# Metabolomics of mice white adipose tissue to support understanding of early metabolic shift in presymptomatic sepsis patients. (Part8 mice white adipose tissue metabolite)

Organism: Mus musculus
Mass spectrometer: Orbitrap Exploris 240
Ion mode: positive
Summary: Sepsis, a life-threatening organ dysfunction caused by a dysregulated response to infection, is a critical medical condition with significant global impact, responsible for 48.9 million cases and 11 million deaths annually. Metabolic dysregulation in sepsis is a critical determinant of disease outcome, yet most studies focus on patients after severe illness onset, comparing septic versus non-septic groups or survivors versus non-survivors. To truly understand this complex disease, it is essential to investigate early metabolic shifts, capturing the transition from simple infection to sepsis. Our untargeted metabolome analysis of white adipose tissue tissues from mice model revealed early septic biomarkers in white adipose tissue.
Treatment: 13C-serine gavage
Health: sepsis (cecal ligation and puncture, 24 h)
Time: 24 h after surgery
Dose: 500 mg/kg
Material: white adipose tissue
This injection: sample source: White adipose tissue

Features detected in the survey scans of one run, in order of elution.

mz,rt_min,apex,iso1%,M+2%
91.039,1.68,9.1e4,-,-
212.113,1.68,9.0e4,-,-
97.028,1.68,8.0e4,-,-
127.039,1.68,8.0e4,-,-
74.096,1.70,9.3e5,8,-
89.964,1.73,6.5e5,-,-
141.066,1.73,2.0e5,-,-
248.113,1.73,1.1e5,-,-
127.073,1.74,1.9e5,-,-
400.800,1.74,7.8e4,-,-
282.883,1.76,1.1e5,-,-
187.108,1.78,7.7e4,-,-
462.825,1.79,1.7e5,-,-
484.828,1.79,1.1e5,19,-
229.118,1.80,8.1e4,-,-
255.098,1.82,3.6e5,-,-
123.055,1.82,3.0e5,-,-
88.076,1.83,2.7e5,-,-
218.011,1.83,1.5e5,-,-
389.104,1.84,8.3e4,-,-
684.256,1.87,2.7e5,27,-
122.071,1.87,2.3e5,-,-
101.060,1.87,2.2e5,-,-
667.229,1.87,1.8e5,44,10
689.211,1.87,1.1e5,32,-
144.048,1.87,9.5e4,-,-
272.217,1.87,7.9e4,-,-
167.091,1.88,4.0e5,8,-
256.275,1.89,5.2e5,-,-
74.096,1.89,3.1e5,5,-
140.143,1.89,2.7e5,-,-
173.165,1.89,1.5e5,-,-
159.013,1.89,1.1e5,-,-
205.118,1.90,9.5e4,-,-
431.818,1.90,9.3e4,24,-
131.118,1.91,3.0e5,8,-
134.081,1.91,9.9e4,-,-
130.050,1.93,8.5e5,7,-
116.071,1.93,8.2e5,7,-
84.044,1.93,4.7e5,4,-
